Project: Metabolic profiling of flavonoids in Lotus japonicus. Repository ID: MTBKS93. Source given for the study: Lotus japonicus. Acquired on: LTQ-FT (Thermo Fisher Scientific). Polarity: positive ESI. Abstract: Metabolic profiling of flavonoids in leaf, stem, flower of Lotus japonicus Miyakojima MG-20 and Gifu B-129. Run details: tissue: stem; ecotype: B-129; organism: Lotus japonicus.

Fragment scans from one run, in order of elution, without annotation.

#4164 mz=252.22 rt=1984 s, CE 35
mz = [207.09, 208.12, 175.10, 210.93, 235.03, 234.05, 134.11]
relInt = [100, 10, 7, 6, 3, 3, 2]

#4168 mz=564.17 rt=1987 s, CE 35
mz = [400.09, 401.09, 220.21, 547.23, 237.92]
relInt = [100, 17, 11, 9, 4]

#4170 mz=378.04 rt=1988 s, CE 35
mz = [309.91, 309.14, 310.93, 307.97]
relInt = [100, 25, 13, 5]

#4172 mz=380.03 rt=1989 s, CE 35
mz = [312.01, 311.07, 310.00, 313.06]
relInt = [100, 52, 29, 11]

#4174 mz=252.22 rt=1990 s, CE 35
mz = [207.08, 234.08, 134.01, 208.10, 235.10, 175.07, 211.11, 115.98, 205.73]
relInt = [100, 50, 50, 11, 8, 6, 5, 3, 2]

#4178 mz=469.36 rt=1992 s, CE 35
mz = [450.30, 184.04, 451.17, 235.23, 307.06, 394.85, 452.09, 423.04, 395.74, 424.23, 396.94, 425.26, 432.86, 408.02, 448.52, 422.31, 459.49, 310.94, 387.11, 292.24, 449.69, 460.24, 306.42, 427.17, 379.67, 428.70, 404.85, 438.02, 309.20, 297.19, 434.79, 434.10, 380.84, 347.20, 458.50, 321.22]
relInt = [100, 92, 63, 44, 34, 31, 30, 21, 17, 16, 16, 15, 14, 12, 11, 11, 10, 10, 10, 9, 9, 9, 9, 9, 8, 8, 8, 8, 8, 7, 7, 7, 7, 7, 7, 7]

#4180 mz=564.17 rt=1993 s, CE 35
mz = [400.12, 401.13, 220.10, 547.15, 364.13, 363.16, 237.99, 475.33, 416.93, 365.05]
relInt = [100, 17, 10, 8, 5, 3, 3, 3, 3, 2]

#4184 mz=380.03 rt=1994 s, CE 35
mz = [311.97, 310.98, 310.02, 313.06]
relInt = [100, 40, 24, 11]

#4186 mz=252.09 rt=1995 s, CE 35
mz = [134.05, 234.04, 207.11, 235.03, 135.02, 115.97, 206.02, 88.13, 208.09, 211.11, 174.96]
relInt = [100, 97, 37, 12, 5, 5, 4, 3, 3, 2, 2]

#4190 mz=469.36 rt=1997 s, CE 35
mz = [451.17, 450.06, 307.11, 235.27, 452.17, 422.98, 432.93, 425.21, 421.77, 409.20, 406.06, 447.79, 423.95, 453.10, 431.67, 217.15, 290.39, 184.15, 415.05, 459.10, 379.14, 271.00, 309.17, 395.08, 444.29, 383.21, 395.82, 427.23, 440.84, 293.03, 460.34, 380.07, 397.01, 426.23, 289.22, 370.55]
relInt = [100, 65, 47, 37, 24, 22, 14, 14, 14, 12, 11, 11, 11, 11, 10, 9, 9, 8, 8, 8, 7, 7, 7, 7, 7, 7, 7, 6, 6, 6, 5, 5, 5, 5, 5, 5]

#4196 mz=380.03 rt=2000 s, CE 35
mz = [311.95, 310.95, 309.95, 312.94]
relInt = [100, 44, 24, 12]

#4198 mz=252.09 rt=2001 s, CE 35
mz = [234.09, 134.05, 207.03, 235.12, 135.10, 116.11, 88.00, 205.95]
relInt = [100, 99, 27, 13, 5, 5, 3, 3]

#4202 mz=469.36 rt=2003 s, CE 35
mz = [451.14, 450.32, 307.06, 235.31, 452.04, 422.88, 421.91, 424.04, 449.46, 409.01, 379.21, 395.25, 425.06, 432.43, 427.24, 448.15, 394.39, 397.24, 445.13, 452.98, 355.46, 446.04, 415.11, 354.09, 289.23, 271.23, 444.35, 433.25, 458.86, 459.72, 184.09, 434.33, 405.98, 414.07, 439.28, 431.29]
relInt = [100, 86, 86, 78, 37, 32, 27, 26, 25, 23, 20, 18, 17, 16, 16, 15, 15, 14, 13, 12, 11, 11, 11, 10, 10, 10, 10, 10, 9, 9, 9, 9, 9, 8, 8, 8]

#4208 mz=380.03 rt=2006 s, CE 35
mz = [311.97, 310.99, 310.00, 313.00]
relInt = [100, 43, 21, 13]

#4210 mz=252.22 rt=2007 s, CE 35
mz = [234.04, 134.07, 207.10, 235.03, 115.88, 135.06, 208.07, 104.06, 175.15, 88.14, 211.12, 206.01, 195.14]
relInt = [100, 96, 61, 13, 5, 4, 4, 3, 3, 3, 3, 3, 2]

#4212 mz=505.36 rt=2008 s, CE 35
mz = [487.20, 271.19, 459.20, 486.23, 431.73, 488.15, 432.71, 460.27, 494.57, 423.00, 442.87, 342.20, 461.21, 469.05, 355.13, 471.35, 454.30, 484.80, 359.08, 343.12, 329.24, 480.69, 405.41, 474.24, 473.43, 463.35, 325.29, 477.18, 489.39, 458.05, 257.04, 288.68, 337.20, 491.12, 415.67, 393.26]
relInt = [100, 76, 51, 43, 41, 23, 16, 16, 13, 11, 9, 7, 7, 7, 6, 6, 6, 6, 6, 6, 6, 6, 5, 5, 5, 5, 5, 5, 5, 5, 5, 5, 5, 4, 4, 4]

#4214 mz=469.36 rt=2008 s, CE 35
mz = [451.16, 450.07, 307.22, 235.19, 452.13, 424.06, 422.79, 289.15, 432.99, 426.98, 425.29, 327.32, 396.04, 363.08, 458.92, 309.25, 432.04, 394.92, 426.12, 428.70, 454.05, 396.95, 379.86, 319.33, 421.61, 306.01, 271.29, 320.18, 409.10, 408.15, 321.33, 346.12, 332.19, 448.36, 374.35, 350.31]
relInt = [100, 75, 66, 54, 41, 24, 24, 15, 15, 14, 14, 14, 13, 12, 12, 11, 11, 11, 10, 10, 10, 9, 9, 9, 9, 9, 8, 8, 8, 8, 8, 8, 8, 8, 8, 8]

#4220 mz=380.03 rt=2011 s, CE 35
mz = [311.98, 311.03, 310.07, 312.97]
relInt = [100, 43, 18, 12]

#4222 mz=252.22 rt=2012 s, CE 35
mz = [207.10, 233.99, 134.03, 208.08, 211.07, 175.03, 234.99, 174.23, 103.94]
relInt = [100, 27, 25, 10, 5, 5, 5, 3, 3]

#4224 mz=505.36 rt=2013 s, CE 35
mz = [487.20, 459.09, 431.76, 271.31, 486.08, 488.31, 460.16, 458.03, 357.14, 331.25, 461.22, 416.16, 468.51, 461.98, 489.10, 415.22, 447.03, 475.25, 170.04, 469.24, 440.16, 463.25, 342.09, 425.72, 424.67, 496.62, 432.92, 311.13, 329.19, 371.23, 343.29, 473.47, 417.03, 476.88, 325.09, 443.18]
relInt = [100, 81, 68, 63, 39, 35, 15, 15, 13, 12, 12, 11, 10, 9, 9, 9, 9, 8, 7, 7, 7, 7, 7, 7, 7, 6, 6, 6, 6, 6, 6, 6, 5, 5, 5, 5]

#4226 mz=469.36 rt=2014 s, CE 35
mz = [451.12, 235.13, 307.19, 450.29, 452.18, 395.13, 422.89, 424.12, 425.19, 289.18, 453.33, 433.16, 427.19, 408.18, 345.10, 447.81, 449.55, 421.53, 438.23, 373.09, 396.01, 459.51, 320.17, 388.13, 457.31, 426.25, 441.15, 184.02, 406.09, 382.84, 281.15, 444.03, 439.03, 454.78, 458.59, 305.14]
relInt = [100, 45, 33, 26, 22, 14, 12, 12, 11, 9, 9, 8, 8, 7, 7, 7, 7, 6, 6, 6, 6, 6, 6, 5, 5, 5, 5, 5, 4, 4, 4, 4, 4, 4, 4, 4]

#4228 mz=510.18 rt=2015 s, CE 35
mz = [209.04, 357.12, 389.03, 371.05, 193.17, 300.03, 181.08, 177.06, 353.09, 179.14, 282.09, 339.06, 247.13, 340.83, 358.07, 210.17, 161.14, 490.83, 361.22]
relInt = [100, 67, 47, 28, 15, 15, 10, 7, 6, 6, 5, 5, 5, 4, 4, 3, 3, 3, 2]

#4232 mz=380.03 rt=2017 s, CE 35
mz = [312.01, 311.08, 309.96, 312.97]
relInt = [100, 52, 20, 15]

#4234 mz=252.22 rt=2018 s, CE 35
mz = [207.06, 208.17, 234.10, 211.07, 134.10, 175.06, 195.14]
relInt = [100, 10, 6, 5, 5, 4, 3]

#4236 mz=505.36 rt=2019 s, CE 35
mz = [431.72, 487.18, 459.24, 486.17, 343.23, 288.55, 432.79, 357.21, 488.27, 342.16, 271.24, 447.17, 289.33, 489.37, 170.15, 460.33, 496.18, 466.78, 324.30, 469.06, 344.17, 331.23, 325.32, 423.11, 464.05, 495.29, 443.51, 389.05, 457.86, 416.14]
relInt = [100, 43, 26, 19, 16, 13, 11, 10, 10, 6, 6, 5, 5, 5, 4, 4, 3, 3, 3, 3, 3, 3, 3, 2, 2, 2, 2, 2, 2, 2]

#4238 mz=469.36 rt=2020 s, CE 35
mz = [451.09, 450.13, 235.23, 307.03, 452.15, 433.17, 449.01, 427.15, 274.90, 320.03, 423.07, 425.19, 395.92, 434.18, 446.18, 289.29, 422.11, 396.60, 303.97, 408.16, 347.36, 444.88, 432.31, 424.19, 448.05, 352.10, 453.22, 454.31, 427.87, 246.89, 297.01, 460.27, 379.12, 447.24, 381.41, 324.67]
relInt = [100, 53, 51, 43, 43, 27, 19, 16, 15, 15, 14, 14, 12, 12, 11, 11, 10, 10, 10, 9, 9, 9, 9, 9, 8, 8, 8, 8, 8, 8, 8, 7, 7, 7, 7, 7]

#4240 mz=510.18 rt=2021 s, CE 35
mz = [209.08, 357.11, 389.01, 371.10, 193.06, 299.97, 179.18, 181.06, 177.07, 358.09, 282.06, 339.30, 247.08, 210.09, 353.19, 341.15, 348.26, 161.23, 492.39, 390.15, 372.12, 149.22, 491.50, 217.37, 475.23, 153.19, 438.28]
relInt = [100, 65, 49, 29, 14, 13, 7, 7, 7, 6, 6, 5, 5, 5, 4, 4, 4, 4, 3, 3, 3, 3, 2, 2, 2, 2, 2]

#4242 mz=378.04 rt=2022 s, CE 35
mz = [309.99, 309.24, 310.94, 308.02]
relInt = [100, 24, 13, 5]

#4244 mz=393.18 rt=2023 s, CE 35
mz = [374.71, 248.95, 356.96, 231.07, 339.03, 149.11, 126.98, 167.02, 350.84, 150.08, 266.95, 279.99, 230.41, 309.87]
relInt = [100, 83, 19, 11, 10, 5, 5, 4, 4, 3, 3, 2, 2, 2]

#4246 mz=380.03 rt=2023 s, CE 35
mz = [311.94, 310.93, 309.90, 312.95]
relInt = [100, 41, 16, 11]

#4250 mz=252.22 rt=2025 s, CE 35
mz = [207.08, 208.08, 211.09, 175.13, 233.29, 174.14]
relInt = [100, 9, 5, 4, 2, 2]

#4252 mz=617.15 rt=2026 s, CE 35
mz = [471.12, 472.09, 542.22]
relInt = [100, 21, 5]

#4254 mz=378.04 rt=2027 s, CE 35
mz = [309.94, 309.10, 310.93, 307.95]
relInt = [100, 22, 13, 5]

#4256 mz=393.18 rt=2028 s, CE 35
mz = [374.97, 249.00, 319.20, 149.10, 351.09, 374.21, 280.09, 150.12, 309.86, 350.47, 259.27, 167.10, 357.13, 367.08, 338.73, 307.13, 349.49, 191.28, 351.96, 296.92, 347.58, 260.71, 371.99, 231.06, 261.78, 320.10, 324.13, 238.53, 346.58, 279.24, 126.91, 145.18, 323.27, 383.45, 360.12, 375.93]
relInt = [100, 62, 56, 53, 35, 34, 25, 24, 20, 19, 16, 14, 12, 11, 10, 10, 10, 9, 9, 8, 8, 8, 8, 7, 7, 7, 6, 6, 6, 6, 5, 5, 5, 5, 5, 5]

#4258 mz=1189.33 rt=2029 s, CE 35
mz = [1160.71, 852.26, 1173.09, 779.26, 767.21, 1042.11, 724.42, 830.96, 1028.61, 1005.28, 953.38, 829.43, 1027.44, 810.76, 893.49, 721.43, 1145.54, 886.04, 1083.55, 1143.99, 1113.29, 1109.46, 736.50, 1019.90, 884.20, 617.08, 1044.88, 559.43, 501.40, 1026.16, 853.14, 1096.35, 633.12, 737.34, 593.40, 879.55]
relInt = [100, 78, 72, 68, 63, 61, 60, 60, 59, 58, 58, 58, 58, 57, 56, 52, 50, 49, 48, 47, 47, 47, 44, 44, 40, 39, 39, 38, 37, 35, 33, 33, 32, 32, 32, 32]

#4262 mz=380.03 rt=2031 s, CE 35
mz = [311.93, 310.96, 309.94, 312.99]
relInt = [100, 41, 20, 11]

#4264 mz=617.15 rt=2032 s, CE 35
mz = [471.07, 472.08, 541.91, 468.75]
relInt = [100, 21, 9, 2]

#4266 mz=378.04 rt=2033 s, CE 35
mz = [309.96, 309.27, 310.90, 307.96]
relInt = [100, 30, 15, 5]

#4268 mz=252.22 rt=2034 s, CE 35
mz = [207.01, 208.09, 175.00, 211.14]
relInt = [100, 11, 5, 4]

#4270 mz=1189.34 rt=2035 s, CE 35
mz = [1157.14, 1147.37, 688.30, 1081.35, 1172.56, 810.64, 715.13, 808.95, 1097.30, 879.06, 751.07, 405.54, 1087.66, 811.33, 1055.95, 1154.20, 1171.28, 671.67, 1028.47, 717.26, 1027.78, 392.10, 596.23, 1045.24, 843.60, 1146.25, 991.59, 1107.55, 940.18, 593.15, 443.01, 1058.21, 681.03, 919.59, 741.27, 1043.90]
relInt = [100, 95, 68, 63, 60, 57, 55, 52, 45, 43, 41, 40, 39, 36, 36, 36, 34, 33, 33, 33, 32, 31, 28, 25, 25, 25, 24, 23, 23, 21, 21, 19, 19, 19, 18, 18]
